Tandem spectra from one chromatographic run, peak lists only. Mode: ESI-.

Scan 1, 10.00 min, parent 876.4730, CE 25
strong (>30%): 241.0128 327.2344 457.1902 520.2385 876.4727
medium (5-30%): 152.9955 164.9268 223.0028 223.9662 281.2493 339.8567 351.0933 433.8934

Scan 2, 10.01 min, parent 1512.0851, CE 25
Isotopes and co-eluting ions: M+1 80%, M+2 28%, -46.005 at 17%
strong (>30%): 283.2440 327.2342 436.2859 746.5149
medium (5-30%): 78.9580 229.1964 279.2341 281.2489 301.8988 303.2339 418.2765 764.5293
weak (<5%): 116.0215 117.7704 140.0121 249.1868 273.2076 294.7400 315.2653 478.2951 480.8931 884.5577

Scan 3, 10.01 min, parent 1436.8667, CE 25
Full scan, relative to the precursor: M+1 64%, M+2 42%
strong (>30%): 87.0079 290.0905
medium (5-30%): 89.0236 101.0239 123.9134 142.0496 154.0288 248.0397 253.2174 327.2350 586.7921 747.5338 1436.8525

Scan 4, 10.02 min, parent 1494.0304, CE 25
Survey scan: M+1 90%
strong (>30%): 283.2443 327.2344 746.5165
medium (5-30%): 229.1965 284.2487 328.2381 418.2745 436.2847 747.5205 748.5256
weak (<5%): 78.9583 140.0114 177.1646 196.0378 249.1872 297.2234 329.2401 419.2799 437.2880

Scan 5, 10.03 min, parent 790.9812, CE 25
strong (>30%): 255.2338 267.2339 281.2497 730.5423
medium (5-30%): 241.2178 253.2183 268.2371 731.5455
weak (<5%): 168.0431 224.0693 242.2211 254.2198 256.2373 269.2501 282.2523 329.2509 466.2971 480.3122 512.0020

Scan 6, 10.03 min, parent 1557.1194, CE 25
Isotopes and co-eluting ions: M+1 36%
strong (>30%): 283.2442 327.2341 328.2382 746.5155 747.5220
medium (5-30%): 138.8907 177.1659 217.8908 267.2350 281.2501 284.2483 303.2347 304.2387 398.8012 418.2728 436.2848 437.2902 462.3057 772.5342 773.5397 1312.3461 1430.7299

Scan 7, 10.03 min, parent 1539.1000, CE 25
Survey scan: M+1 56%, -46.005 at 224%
strong (>30%): 283.2445 327.2343 328.2378 746.5172 747.5178
medium (5-30%): 78.9582 229.1978 284.2483 303.2349 418.2746 436.2832 437.2892 772.5316
weak (<5%): 125.4012 146.6315 356.2358 949.8854 1106.2483

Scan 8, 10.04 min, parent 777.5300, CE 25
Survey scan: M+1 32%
strong (>30%): 253.2181 269.2497 303.2341 304.2374 327.2342 328.2373 329.2501 330.2535
medium (5-30%): 140.0111 168.0433 254.2213 255.2336 256.2371 270.2528 283.2422 284.2450 464.3131 465.3179 467.2994 490.3330 491.3341 717.5300

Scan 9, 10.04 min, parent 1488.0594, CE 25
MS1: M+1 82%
strong (>30%): 279.2339 281.2492 283.2440 327.2343 746.5169
medium (5-30%): 78.9584 253.2182 280.2368 418.2740 436.2859 462.3037 714.5106 740.5238 741.5405 772.5347
weak (<5%): 229.1961 254.2212 255.2341 300.8485 574.4642 1091.8979 1232.2878

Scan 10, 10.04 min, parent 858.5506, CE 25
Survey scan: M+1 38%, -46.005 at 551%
strong (>30%): 112.9849
medium (5-30%): 266.2180 281.2519 320.7293 352.9562 356.8287 555.6387 798.5938

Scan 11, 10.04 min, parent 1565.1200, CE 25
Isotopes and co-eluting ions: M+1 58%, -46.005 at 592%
strong (>30%): 283.2450 327.2350 772.5364 773.5346
medium (5-30%): 84.3880 90.3094 107.7377 211.1453 229.1961 246.9744 252.6900 257.9326 268.2376 284.2476 328.2391 436.2848 746.5089 747.5234 815.5540 962.1532 1144.5270 1482.3787

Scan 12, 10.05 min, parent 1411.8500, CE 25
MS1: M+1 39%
strong (>30%): 87.0079 290.0905 301.9043 1411.8673
medium (5-30%): 208.9852 230.2217 303.2986 514.8960

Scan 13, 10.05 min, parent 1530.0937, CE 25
strong (>30%): 283.2432 327.2343 746.5159
medium (5-30%): 78.9581 214.0461 229.1979 418.2734 436.2837 462.3033 772.5314 851.7169 1149.9366
weak (<5%): 78.9669 81.5903 153.9199 163.5823 179.1349 349.4511

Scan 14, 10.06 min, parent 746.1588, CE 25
strong (>30%): 283.2442 327.2344 436.2849
medium (5-30%): 229.1968 418.2746
weak (<5%): 78.9581 117.0710 121.1014 140.0115 163.1501 177.1644 191.1806 196.0382 249.1875

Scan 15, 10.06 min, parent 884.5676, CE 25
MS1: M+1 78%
strong (>30%): 112.9849
medium (5-30%): 154.9822
weak (<5%): 91.1246 181.8349 550.9398

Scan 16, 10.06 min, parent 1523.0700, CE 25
strong (>30%): 269.2504 283.2435 284.2467 327.2335 328.2378 748.5259
medium (5-30%): 94.9831 112.2947 127.2099 224.5348 275.4840 322.3649 436.2862 727.7363 747.5225 773.5406 775.5471 1111.0884

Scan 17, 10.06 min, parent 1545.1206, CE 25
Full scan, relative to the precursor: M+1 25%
strong (>30%): 283.2437 327.2344 328.2380 772.5306 773.5355
medium (5-30%): 78.9581 229.1968 253.2176 284.2476 444.2899 462.3026 463.3030
weak (<5%): 123.6081 196.0369 213.5246 230.1982 249.4296 273.3376 279.9318 301.8660 347.8336 954.1728

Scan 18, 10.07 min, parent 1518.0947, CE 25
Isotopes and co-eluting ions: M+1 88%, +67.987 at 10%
strong (>30%): 283.2442 327.2343 746.5173
medium (5-30%): 229.1967 418.2773 436.2853 462.3002 772.5321
weak (<5%): 78.9583 140.0114 191.3312 196.0387 215.4140 249.1875 253.2174 279.2343 283.2781 328.2380 444.2912 700.5490 747.5225 1320.9873

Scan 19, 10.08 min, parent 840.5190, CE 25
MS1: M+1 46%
strong (>30%): 269.2498 283.2439 303.2343 327.2343 772.5320 780.5591
medium (5-30%): 229.1971 304.2388 444.2927 462.3015 494.3286
weak (<5%): 78.9583 104.1253 259.2435 291.2350 303.2742 305.2458 476.3156 726.0676

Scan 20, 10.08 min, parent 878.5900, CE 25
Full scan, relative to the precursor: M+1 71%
strong (>30%): 281.2493 329.2505 818.5754
medium (5-30%): 112.9851 168.0429 255.2332 285.2600 305.2505 355.2664 506.3278 878.5825

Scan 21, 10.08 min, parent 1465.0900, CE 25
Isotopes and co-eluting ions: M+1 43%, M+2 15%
strong (>30%): 283.2438 327.2346 328.2372 436.2874 746.5152 747.5198
medium (5-30%): 229.1982 284.2471 418.2805 437.2876 513.9578 927.7343

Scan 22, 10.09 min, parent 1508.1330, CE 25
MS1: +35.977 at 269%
strong (>30%): 253.2183 255.2334 267.2329 279.2340 281.2498 702.5500 730.5412
medium (5-30%): 94.7066 143.5846 158.9942 203.2312 227.2032 404.3372 727.7370 740.5259 756.5650 989.7133

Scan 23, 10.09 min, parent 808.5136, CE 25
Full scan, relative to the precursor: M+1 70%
strong (>30%): 279.2337 281.2492 740.5314
medium (5-30%): 253.2184 267.2340 478.2940 702.5505
weak (<5%): 140.0106 144.0694 418.7627

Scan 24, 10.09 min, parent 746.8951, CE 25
strong (>30%): 283.2444 327.2344 436.2846
medium (5-30%): 140.0114 229.1963 284.2476 328.2379 418.2756 437.2890
weak (<5%): 78.9583 91.0749 95.9979 117.0704 149.1333 175.1497 196.0386 286.9367 419.2785 472.2825 538.5254

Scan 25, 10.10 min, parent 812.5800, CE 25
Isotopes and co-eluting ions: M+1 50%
strong (>30%): 303.2339 752.5630
medium (5-30%): 78.9582 152.9955 259.2441 283.2651 305.2497 419.2582 466.3334 725.5146
weak (<5%): 205.1953 304.2376 437.2691 441.2444 448.3207

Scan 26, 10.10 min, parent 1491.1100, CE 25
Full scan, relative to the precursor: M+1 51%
strong (>30%): 283.2434 327.2343 328.2374 772.5311 773.5350
medium (5-30%): 78.9582 229.1963 284.2482 301.9044 327.2766 444.2914 462.3017 463.3061 773.6882
weak (<5%): 140.0117 196.0389 445.2916 746.5268 747.5108 774.5355 805.9311 812.5883

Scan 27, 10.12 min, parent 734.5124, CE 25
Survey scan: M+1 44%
strong (>30%): 227.2019 301.2183
medium (5-30%): 257.2284 432.2891 450.3007 674.5168 734.5161
weak (<5%): 78.9581 140.0116 196.0379 203.1809 301.9482 303.2364 315.2362 378.6954 456.9444 568.1845 592.1968 670.9487

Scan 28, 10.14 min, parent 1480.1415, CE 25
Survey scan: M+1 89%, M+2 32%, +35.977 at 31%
strong (>30%): 253.2181 702.5470
medium (5-30%): 254.2210 466.3326
weak (<5%): 86.0096 140.9415 215.0999 227.2032 228.0287 281.2491 301.2177 448.3230 703.5471 762.5625 764.5283 775.4891

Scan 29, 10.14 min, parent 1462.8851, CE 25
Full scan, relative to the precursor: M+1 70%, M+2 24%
strong (>30%): 87.0080 290.0891
medium (5-30%): 89.0238 101.0237 113.0245 119.0342 616.1274 1171.7859 1462.8809

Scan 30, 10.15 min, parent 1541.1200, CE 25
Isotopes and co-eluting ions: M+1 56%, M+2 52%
strong (>30%): 283.2431 327.2343 772.5305 773.5356
medium (5-30%): 76.0337 88.4340 88.7264 113.6020 174.7692 210.7285 284.2470 328.2367 362.9127 462.3013 937.8757

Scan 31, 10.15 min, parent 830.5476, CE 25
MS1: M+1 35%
strong (>30%): 112.9849 279.2340 281.2485 770.5652
medium (5-30%): 255.2336 256.2374 280.2372 282.2531 283.2554 305.2491 306.2538 307.2570
weak (<5%): 99.1098 253.2178 277.2204 333.7943 769.5660

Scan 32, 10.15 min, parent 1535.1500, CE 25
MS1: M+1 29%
strong (>30%): 253.2183 267.2333 281.2501 702.5435 703.5446 756.5605 757.5632
medium (5-30%): 75.0679 80.7843 105.1565 113.4602 203.6011 254.2218 268.2364 279.2343 281.2852 282.2530 301.9005 340.5713 503.2166 1080.0543 1149.0259

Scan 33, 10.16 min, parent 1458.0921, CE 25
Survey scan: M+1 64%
strong (>30%): 279.2341 281.2502 740.5262
medium (5-30%): 137.1502 253.2184 546.2703 1064.6526
weak (<5%): 127.0719 137.1615 196.0365 242.0940 244.2041 301.9471 381.3045 535.3341 655.0388

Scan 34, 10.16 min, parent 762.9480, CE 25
strong (>30%): 253.2181
medium (5-30%): 254.2214 466.3318 702.5469 703.5503
weak (<5%): 227.2019 255.2324 448.3211 467.3390

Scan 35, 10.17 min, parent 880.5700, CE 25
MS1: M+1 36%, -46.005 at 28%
strong (>30%): 112.9849 281.2496 331.2651
medium (5-30%): 253.2186 305.2497 359.2978 820.5938
weak (<5%): 103.1195 279.2353 307.2643 365.7519 365.8106 619.5945 657.6526 657.8072

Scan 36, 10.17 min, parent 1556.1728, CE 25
strong (>30%): 253.2183 303.2339 702.5447 752.5645 778.5795
medium (5-30%): 87.6538 90.9194 146.0659 194.5093 253.3956 279.2349 283.2674 290.0506 301.9534 327.2357 329.2495 466.3328 728.5587 746.5150 772.5258

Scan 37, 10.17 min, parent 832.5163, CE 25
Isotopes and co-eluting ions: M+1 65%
strong (>30%): 283.2659 301.2187 764.5263
medium (5-30%): 112.9851 238.0530 257.2286 281.2484 303.2351 329.2497 809.7683
weak (<5%): 150.9642

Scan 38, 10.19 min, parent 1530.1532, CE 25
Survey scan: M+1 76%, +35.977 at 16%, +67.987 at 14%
strong (>30%): 253.2179 303.2338 702.5444 752.5652
medium (5-30%): 78.9585 110.0373 127.8848 144.8101 275.4469 279.2351 283.2655 301.2192 327.2348 404.2101 439.7128 466.3336 726.5373 728.5585 731.7734 764.5244 1236.0933 1318.3562

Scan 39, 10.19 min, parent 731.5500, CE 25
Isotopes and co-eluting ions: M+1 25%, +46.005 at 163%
strong (>30%): 255.2339 256.2372 267.2337 268.2371 731.5483
medium (5-30%): 168.0428 241.2186 242.2209 253.2177 254.2216 269.2488 281.2480 282.2540
weak (<5%): 78.9583 224.0690 270.2533 301.9477 345.6530 481.3199

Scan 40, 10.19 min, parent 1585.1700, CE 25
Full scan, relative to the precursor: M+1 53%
strong (>30%): 135.7114 184.7103 255.2325 267.2348 281.2483 301.2212 303.2355 304.2370 752.5781 756.5530 854.4805 887.6057
medium (5-30%): 77.0674 108.4790 123.6222 219.3810 301.8667

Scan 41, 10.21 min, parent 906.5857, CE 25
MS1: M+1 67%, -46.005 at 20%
strong (>30%): 112.9849
weak (<5%): 363.7214 474.1047 493.3104

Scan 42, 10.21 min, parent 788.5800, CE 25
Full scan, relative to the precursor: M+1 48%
strong (>30%): 253.2180 728.5624
medium (5-30%): 281.2485 492.3483
weak (<5%): 279.2346 280.2380 327.2351 474.3383

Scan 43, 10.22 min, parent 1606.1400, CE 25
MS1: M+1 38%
strong (>30%): 887.5703 888.5715
medium (5-30%): 78.9583 146.6727 152.9957 223.0023 241.0128 279.2342 283.2651 284.2703 303.2328 305.2490 306.2538 329.2519 419.2600 581.3138 752.5623 778.5813
weak (<5%): 385.7950 402.8578 432.7336 889.6046

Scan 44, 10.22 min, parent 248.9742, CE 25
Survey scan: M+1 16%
strong (>30%): 248.9739
weak (<5%): 112.9844 133.1518 200.8544

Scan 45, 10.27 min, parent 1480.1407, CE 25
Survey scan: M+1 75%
strong (>30%): 253.2180 702.5486
medium (5-30%): 94.0816 95.0799 121.9241 227.2013 301.9050 303.2334 420.1122 772.1421 1010.5740

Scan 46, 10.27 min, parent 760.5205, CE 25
strong (>30%): 253.2180
medium (5-30%): 255.2338 283.2387 327.2339 450.3012 464.3155 673.4839 700.5305 760.5310
weak (<5%): 78.9583 152.9956 168.0419 229.1965 281.2487 301.8991 391.2276 409.2386 417.2455 419.2585 432.2906 437.2712 446.3066

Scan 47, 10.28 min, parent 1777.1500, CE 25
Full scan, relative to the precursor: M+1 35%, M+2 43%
strong (>30%): 283.2645 305.2517 887.5693 888.5716
medium (5-30%): 75.4970 130.8096 160.3326 241.0121 270.4885 300.4160 301.8537 306.2542 419.2624

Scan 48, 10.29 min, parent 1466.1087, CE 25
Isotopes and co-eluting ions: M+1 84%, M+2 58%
strong (>30%): 303.2344 722.5203
medium (5-30%): 253.2180 259.2436 279.2339 304.2380 436.2852 672.5026 748.5278
weak (<5%): 193.0388 201.1350 204.2389 227.2024 327.2325 398.8463

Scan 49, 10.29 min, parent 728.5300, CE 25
strong (>30%): 253.2181 279.2339
medium (5-30%): 255.2340 267.2340 281.2495 492.3475
weak (<5%): 269.2502 280.2377 295.2641 448.3219 466.3313 474.3399

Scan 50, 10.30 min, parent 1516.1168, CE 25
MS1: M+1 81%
strong (>30%): 303.2337 722.5189
medium (5-30%): 110.9432 259.2462 304.2370 436.2834
weak (<5%): 97.1418 123.5979 942.9813

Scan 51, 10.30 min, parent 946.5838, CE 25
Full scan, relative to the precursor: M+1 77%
strong (>30%): 112.9850
medium (5-30%): 107.9328 138.0958 174.9557 214.9506 548.1398

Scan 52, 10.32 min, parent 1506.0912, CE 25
strong (>30%): 303.2339 722.5173
medium (5-30%): 253.2180 259.2439 436.2854 672.4999 728.5613
weak (<5%): 94.2667 96.1778 154.1267 196.0384 245.6328 265.4424 279.2343 304.2354 418.2742 702.5443 867.5945 1056.7288

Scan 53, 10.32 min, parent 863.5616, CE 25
strong (>30%): 355.2657 356.2690 803.5827 863.5690
medium (5-30%): 78.9580 152.9953 223.0014 241.0121 255.2336 281.2492 283.2655 309.2822 311.2756 312.2787 329.2497 419.2582 464.3157 465.3215 581.3104
weak (<5%): 297.0409 301.9020 330.2522

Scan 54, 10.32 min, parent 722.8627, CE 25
strong (>30%): 303.2340
medium (5-30%): 259.2439 304.2375 418.2740 436.2848
weak (<5%): 140.0113 196.0376 205.1963 437.2878

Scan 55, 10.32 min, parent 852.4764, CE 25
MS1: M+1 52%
strong (>30%): 303.2339 520.2381 852.4728
medium (5-30%): 90.9566 164.9265 171.0000 223.9650 301.9465 329.2477 433.1938 436.2867 536.8773 792.5776

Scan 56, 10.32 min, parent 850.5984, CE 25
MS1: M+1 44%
strong (>30%): 327.2356 329.2491 790.5817
medium (5-30%): 75.0731 160.8701 216.1489 252.0794 255.2339 283.2437 478.3349 506.0667 765.4421

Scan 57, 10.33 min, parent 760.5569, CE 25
strong (>30%): 253.2180 283.2436 327.2342 450.3010
medium (5-30%): 229.1969 255.2344 432.2909 464.3166 700.5316
weak (<5%): 78.9581 135.1173 140.0113 152.9957 177.1638 191.1795 196.0379 249.1866 341.2493 391.2262 409.2411 446.3075 673.4846

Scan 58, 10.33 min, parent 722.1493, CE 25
strong (>30%): 303.2340
medium (5-30%): 259.2437 436.2849
weak (<5%): 140.0115 196.0376 205.1963 418.2747

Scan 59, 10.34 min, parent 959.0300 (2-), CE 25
strong (>30%): 87.0078 290.0891 959.0226
medium (5-30%): 95.1475 142.0500 154.0361 174.9556 229.2791 291.0940 356.0784 401.0948 439.0967 536.4699 1238.5178 1318.0546 1727.3951

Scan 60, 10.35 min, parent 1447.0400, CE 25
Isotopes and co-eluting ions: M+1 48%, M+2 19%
strong (>30%): 303.2339 304.2372
medium (5-30%): 259.2439 418.2756 436.2848 437.2885 722.5159 723.5195
weak (<5%): 78.9579 140.0114 196.0380 205.1960 253.2184 260.2480 267.2346

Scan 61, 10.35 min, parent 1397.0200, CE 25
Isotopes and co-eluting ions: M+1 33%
strong (>30%): 253.2181 303.2340 304.2371
medium (5-30%): 254.2212 259.2443 418.2796 436.2863 437.2856 487.1373 672.5006 673.5063 722.5142 723.5179
weak (<5%): 99.8574 143.1573 213.7511 372.2046 474.0316 828.6906 830.5462

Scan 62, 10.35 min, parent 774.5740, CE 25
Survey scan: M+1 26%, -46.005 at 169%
strong (>30%): 253.2180 281.2496 329.2498 714.5471
medium (5-30%): 78.9583 152.9959 253.2468 267.2324 269.2509 283.2417 283.2672 285.2581 327.2345 405.2440 419.2599 450.3014 462.3010 464.3174 478.3331 687.5026
weak (<5%): 255.2345 328.2376

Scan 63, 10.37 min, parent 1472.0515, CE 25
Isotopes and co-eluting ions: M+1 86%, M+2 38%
strong (>30%): 303.2339 329.2498 722.5157 748.5319
medium (5-30%): 259.2449 418.2742 436.2852
weak (<5%): 78.9581 140.0109 196.0381 205.1959 217.0728 239.2393 253.2173 267.2350 281.2501 285.2590 304.2382 419.6897 444.2925 462.3013 800.3579

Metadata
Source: Homo sapiens
Mass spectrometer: ABI Sciex 6600 TripleTOF
Study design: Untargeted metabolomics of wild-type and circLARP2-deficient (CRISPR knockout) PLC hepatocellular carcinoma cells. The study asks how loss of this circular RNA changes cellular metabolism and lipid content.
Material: Cultured cells
Genotype: circLARP2 knockout
Strain: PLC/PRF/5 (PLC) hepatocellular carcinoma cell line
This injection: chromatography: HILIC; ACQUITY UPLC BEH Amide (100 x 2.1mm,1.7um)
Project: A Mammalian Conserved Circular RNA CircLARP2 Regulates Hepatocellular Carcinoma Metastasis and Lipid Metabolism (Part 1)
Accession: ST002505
